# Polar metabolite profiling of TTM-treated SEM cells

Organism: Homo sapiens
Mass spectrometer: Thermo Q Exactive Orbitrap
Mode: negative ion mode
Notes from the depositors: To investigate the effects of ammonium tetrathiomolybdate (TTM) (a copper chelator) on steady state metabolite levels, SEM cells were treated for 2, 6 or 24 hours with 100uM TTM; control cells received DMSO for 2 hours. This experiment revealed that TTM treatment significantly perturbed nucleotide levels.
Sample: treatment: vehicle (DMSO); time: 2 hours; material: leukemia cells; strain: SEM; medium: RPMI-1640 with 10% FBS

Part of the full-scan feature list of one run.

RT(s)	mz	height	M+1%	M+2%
586	249.042	4.6e6	-	-
586	278.056	3.7e6	-	-
587	75.009	5.3e7	3	-
588	391.032	4.6e6	17	-
590	75.009	7.2e7	-	-
590	191.019	4.0e7	7	-
590	164.056	3.0e7	-	-
592	212.020	1.3e7	9	-
592	364.069	6.0e6	27	5
593	135.030	2.5e7	-	-
593	187.024	8.1e6	8	-
593	279.052	4.5e6	-	-
594	141.019	4.6e6	-	-
594	221.030	4.6e6	8	-
595	426.022	5.0e6	-	-
596	277.943	6.2e6	7	8
596	304.067	4.6e6	-	-
597	274.056	2.3e7	11	2
598	163.025	2.5e7	-	-
601	164.056	5.9e7	5	1
601	320.062	5.2e6	23	-
601	133.014	3.6e6	-	-
602	606.074	9.7e6	20	5
602	291.035	5.5e6	12	-
603	261.061	1.7e7	11	-
604	153.997	1.6e7	-	-
604	117.019	1.3e7	5	-
604	89.024	7.7e6	-	-
610	231.051	4.8e7	10	2
611	147.030	1.4e7	-	-
611	157.014	5.9e6	7	-
611	335.062	5.0e6	13	18
612	135.030	2.1e7	-	-
612	279.052	4.9e6	-	-
613	173.009	3.7e6	9	-
615	281.051	7.0e6	9	-
615	177.040	3.8e6	7	-
616	325.077	1.3e7	14	3
616	145.014	5.7e6	7	-
618	75.009	2.4e7	-	-
620	423.022	1.8e7	14	4
620	422.026	4.6e6	-	-
622	163.025	7.7e7	6	1
622	207.014	6.7e7	7	2
622	75.009	2.8e7	3	1
622	415.036	2.2e7	15	4
625	75.009	3.0e7	-	-
626	171.030	1.3e7	7	-
626	242.030	7.7e6	9	-
626	215.019	5.8e6	9	-
626	205.035	5.2e6	10	-
627	105.019	3.5e7	-	-
628	103.003	1.5e7	3	-
628	307.066	4.9e6	10	-
632	177.004	1.5e7	-	-
632	187.024	8.0e6	7	-
633	115.003	7.8e6	-	-
633	175.024	5.2e6	7	-
635	163.024	6.4e7	-	-
635	364.004	9.1e6	-	-
635	234.061	5.0e6	-	-
637	105.019	1.3e8	3	1
637	355.015	4.4e6	12	-
638	133.014	1.0e8	4	1
638	177.004	2.2e7	-	-
639	319.011	1.4e7	9	3
639	115.003	1.2e7	4	-
639	318.015	3.7e6	-	-
642	363.001	7.8e7	-	-
642	362.005	1.9e7	-	-
642	192.051	1.2e7	6	-
642	422.038	6.0e6	13	-
644	179.056	3.1e7	7	1
644	170.993	1.0e7	8	-
644	236.041	4.3e6	9	-
645	505.987	2.6e7	12	4
645	349.021	1.3e7	11	3
645	393.067	6.6e6	17	4
645	527.956	4.9e6	25	18
645	321.046	4.3e6	14	-
645	321.027	4.3e6	10	-
645	315.035	3.9e6	12	-
646	198.004	6.3e6	9	-
647	105.019	7.8e7	-	-
648	217.035	3.5e7	8	1
648	119.035	6.8e6	4	-
648	247.045	5.7e6	9	11
649	393.011	9.3e7	13	4
649	392.015	2.3e7	-	-
649	379.032	1.1e7	15	3
650	311.061	1.7e7	-	-
652	191.019	2.5e7	7	1
653	407.027	4.1e6	17	-
654	565.048	4.8e6	20	-
654	137.034	4.3e6	-	-
655	207.014	1.1e8	7	2
656	415.036	6.0e6	16	-
657	135.030	3.9e8	5	-
657	423.022	2.6e8	14	4
657	422.026	6.2e7	-	-
657	261.024	3.9e6	-	-
660	273.024	1.0e7	11	2
660	279.035	5.7e6	-	-
661	176.020	4.8e6	8	-
662	351.037	1.1e7	13	-
662	321.027	7.2e6	11	-
664	153.996	1.5e7	-	-
666	309.046	8.3e6	11	-
666	221.030	5.5e6	9	-
668	153.997	1.3e7	-	-
669	118.998	5.5e6	-	-
670	94.980	1.2e7	-	-
670	249.025	5.0e6	8	-
670	305.051	4.1e6	14	-
673	341.072	5.3e6	14	4
673	182.009	4.7e6	8	-
675	304.995	5.1e6	-	-
676	75.009	1.2e7	-	-
676	72.993	4.8e6	-	-
678	335.006	6.8e7	10	3
678	334.010	1.8e7	-	-
680	118.998	3.6e8	3	1
680	246.990	1.5e8	7	2
680	245.993	3.8e7	-	-
680	72.993	6.7e6	-	-
680	358.938	5.1e6	14	6
680	203.000	4.6e6	8	-
681	280.960	5.4e6	5	5
683	149.009	7.5e6	5	-
688	105.019	8.1e6	-	-
688	263.021	5.8e6	8	-
689	335.042	7.4e6	12	-
689	88.988	7.3e6	-	-
689	303.035	4.4e6	13	-
691	165.040	4.9e7	7	1
694	337.021	1.8e7	11	3
694	279.035	7.0e6	10	3
694	89.991	5.7e6	-	-
694	425.037	5.7e6	14	-
694	427.053	4.6e6	15	-
694	336.025	4.0e6	-	-
695	209.030	3.7e7	7	2
695	304.995	1.2e7	8	-
698	307.011	4.7e7	9	3
698	306.014	1.1e7	-	-
698	233.010	4.6e6	6	-
699	88.988	3.9e8	2	1
699	277.000	8.0e6	9	2
701	220.939	8.2e7	4	3
701	298.916	4.2e7	-	-
701	148.954	1.8e7	2	3
701	179.019	7.8e6	6	-
701	204.979	5.7e6	6	-
701	132.995	4.3e6	-	-
701	299.915	3.6e6	25	-
706	88.988	3.7e8	-	-
708	482.960	8.0e6	10	5
711	210.972	3.7e6	-	-
712	115.003	3.6e6	-	-
715	276.036	3.8e6	12	-
717	191.019	4.7e7	7	-
718	219.014	1.0e7	9	-
718	232.046	9.4e6	-	-
719	272.040	4.0e6	10	-
725	248.041	4.1e7	8	1
725	204.051	2.0e7	8	-
726	221.030	2.4e7	8	2
729	88.988	8.2e7	-	-
729	135.030	8.5e6	-	-
730	207.014	4.6e6	7	-
732	205.035	3.7e6	8	-
736	249.025	1.2e7	10	-
736	175.024	4.0e6	8	-
740	337.041	8.0e6	10	-
746	319.030	2.9e7	12	3
749	197.986	6.3e7	8	4
749	458.902	4.2e6	17	51
750	153.997	3.9e7	6	5
750	106.996	7.1e6	7	-
750	133.014	5.9e6	5	-
750	123.999	4.3e6	-	-
755	203.019	5.6e6	9	-
756	117.019	8.4e6	5	-
759	307.030	2.3e7	11	2
759	129.019	5.4e6	6	-
759	201.004	4.0e6	8	-
764	349.041	1.1e7	14	3
770	135.030	9.2e6	-	-
771	337.041	2.0e7	-	-
772	189.004	3.7e7	7	-
774	197.009	4.7e6	9	-
779	116.983	7.3e6	3	-
787	307.030	1.5e7	10	3
789	231.014	1.7e7	8	2
789	159.030	1.2e7	6	-
791	277.020	1.7e7	9	2
807	135.030	6.7e6	-	-
816	320.062	2.4e7	12	3
817	302.051	8.9e6	13	2
827	157.014	4.0e6	7	-
829	94.980	1.3e7	-	-
837	88.988	1.7e7	-	-
837	364.991	4.7e6	14	-
859	88.988	4.4e6	-	-
867	173.104	4.4e6	-	-
874	194.905	9.6e6	-	-
874	116.928	4.2e6	-	-
876	88.988	5.0e6	-	-
881	172.958	4.9e6	-	-
884	88.988	4.7e6	-	-
892	94.980	1.1e7	-	-
900	94.980	1.4e7	-	-
900	172.958	6.0e6	-	-
906	271.009	8.0e6	11	2
908	88.988	3.9e6	-	-
917	135.030	2.4e7	4	1
917	279.052	2.3e7	-	-
917	364.990	1.2e7	15	8
917	309.063	9.2e6	-	-
917	249.042	9.1e6	-	-
917	165.040	8.4e6	5	-
917	278.056	5.4e6	-	-
917	335.016	3.9e6	-	-
919	172.958	6.1e6	-	-
922	94.980	1.2e7	-	-
922	410.959	3.9e6	15	8
932	94.980	1.2e7	-	-
936	135.030	6.0e7	5	1
936	279.052	5.7e7	9	-
936	249.042	2.6e7	7	-
936	364.990	2.4e7	14	7
936	309.063	2.1e7	-	-
936	165.040	1.8e7	5	-
936	278.056	1.4e7	-	-
936	335.016	1.0e7	15	1
936	105.019	7.9e6	-	-
936	248.045	6.1e6	-	-
936	308.067	5.2e6	-	-
936	88.988	4.5e6	-	-
936	219.031	4.1e6	-	-
947	364.990	5.8e6	14	-
957	279.052	1.3e7	8	-
957	364.991	1.1e7	15	7
957	249.042	5.8e6	-	-
957	309.063	5.5e6	-	-
964	364.991	6.5e6	14	8
969	194.905	7.7e6	-	-
973	172.958	5.3e6	-	-
982	364.990	8.1e6	15	9
991	172.958	6.6e6	-	-
993	135.030	1.7e7	-	-
993	364.990	8.0e6	15	9
1000	172.958	7.2e6	-	-
1005	94.980	1.3e7	-	-
1007	172.958	7.3e6	-	-
1011	94.980	1.1e7	-	-
1016	172.958	7.4e6	-	-
1018	94.980	1.2e7	-	-
1023	172.958	7.7e6	-	-
1042	94.980	1.2e7	-	-
1042	172.958	8.0e6	-	-
1053	172.957	8.3e6	-	-
1058	135.030	2.0e7	5	1
1058	364.990	1.8e7	16	9
1058	165.040	6.3e6	5	-
1058	335.016	6.0e6	-	-
1061	172.958	7.0e6	-	-
1065	394.964	5.7e7	16	9
1065	135.030	1.6e7	-	-
1065	364.990	1.5e7	14	7
1065	306.985	5.8e6	12	9
1065	165.040	4.3e6	-	-
1077	94.980	1.2e7	-	-
1077	135.030	4.7e6	-	-
1094	162.960	3.9e6	-	-
1098	94.980	1.0e7	-	-
1098	166.957	5.1e6	-	-
1102	100.985	2.4e7	-	-
1104	135.030	6.0e6	-	-
1104	364.990	4.0e6	17	8
1104	171.960	3.9e6	-	-
1105	162.960	1.2e8	-	-
1111	546.823	1.1e7	7	4
1111	94.980	9.4e6	-	-
1111	80.011	7.8e6	4	-
1111	144.975	6.6e6	3	2
1111	171.960	6.3e6	-	-
1111	296.919	4.0e6	-	-
1112	162.960	1.6e8	-	-
1112	334.895	8.6e7	4	2
1112	400.867	8.4e7	5	2
1112	268.924	4.5e7	3	2
1112	440.860	3.4e7	5	3
1112	506.831	1.9e7	6	-
1112	824.727	9.1e6	11	5
1112	202.952	5.6e6	-	-
1112	204.970	4.9e6	4	-
1112	930.691	4.5e6	-	-
1112	559.814	3.8e6	10	-
1113	228.931	1.4e8	3	2
1113	294.903	6.4e7	4	2
1113	347.885	2.0e7	6	-
1113	367.881	1.8e7	6	-
1113	612.797	1.7e7	9	4
1113	277.924	8.4e6	4	-
1113	197.986	7.0e6	-	-
1113	718.762	6.1e6	10	-
1113	190.954	5.6e6	4	-
1113	256.926	4.9e6	4	-
1113	343.896	4.5e6	-	-
1115	171.960	7.3e6	-	-
1115	270.942	3.7e6	7	-
1116	188.939	4.9e7	3	2
1116	140.978	8.4e6	-	-
1116	312.913	6.8e6	6	-
1116	269.958	4.6e6	5	-
1116	145.983	4.5e6	-	-
1116	272.921	4.0e6	6	-
1117	122.967	5.1e7	1	1
1117	100.985	4.6e7	1	1
1117	166.957	3.1e7	2	1
1117	184.967	1.2e7	3	2
1117	80.012	9.1e6	-	-
1117	206.949	8.0e6	2	-
1117	144.975	7.6e6	-	-
1118	94.980	9.6e6	-	-
1118	96.988	4.2e6	-	-
1119	100.985	4.7e7	1	1
1138	416.841	4.0e6	5	6
1139	350.870	5.2e6	3	-
1143	100.985	1.8e7	-	-
1143	204.913	1.4e7	3	8
1143	244.905	1.2e7	3	7
1143	178.934	9.5e6	-	-
1143	310.877	7.1e6	-	-
1145	138.941	5.7e6	1	8
1145	182.931	5.5e6	2	1
1147	162.960	1.3e7	-	-
1148	220.887	8.5e6	2	14
1148	260.879	5.9e6	3	15
1148	326.851	4.0e6	-	-
1149	116.959	1.0e7	1	9
1153	139.975	4.7e6	-	-
1153	160.949	4.0e6	-	-
1159	100.985	9.8e6	-	-
1160	94.980	8.3e6	-	-
1166	94.980	8.5e6	-	-
1169	94.980	8.9e6	-	-
1195	94.980	9.4e6	-	-
